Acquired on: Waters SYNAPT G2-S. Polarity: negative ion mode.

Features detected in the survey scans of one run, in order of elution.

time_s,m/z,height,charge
842,501.861,1.2e2,-
845,527.817,2.9e2,-
845,241.899,2.8e2,-
845,469.817,2.3e2,-
845,261.887,1.9e2,-
845,151.897,1.9e2,-
850,576.756,3.2e2,-
850,358.812,1.8e2,-
854,309.869,1.8e2,-
854,409.849,1.1e2,-
857,595.803,2.1e2,-
857,493.803,1.5e2,-
862,245.859,6.1e2,-
862,196.918,2.8e2,-
862,574.756,2.5e2,-
862,323.851,2.5e2,-
862,248.901,2.0e2,-
862,488.821,2.0e2,-
862,264.871,9.4e1,-
870,335.891,2.8e2,-
870,375.881,2.8e2,-
878,322.902,2.5e2,-
878,379.851,1.9e2,-
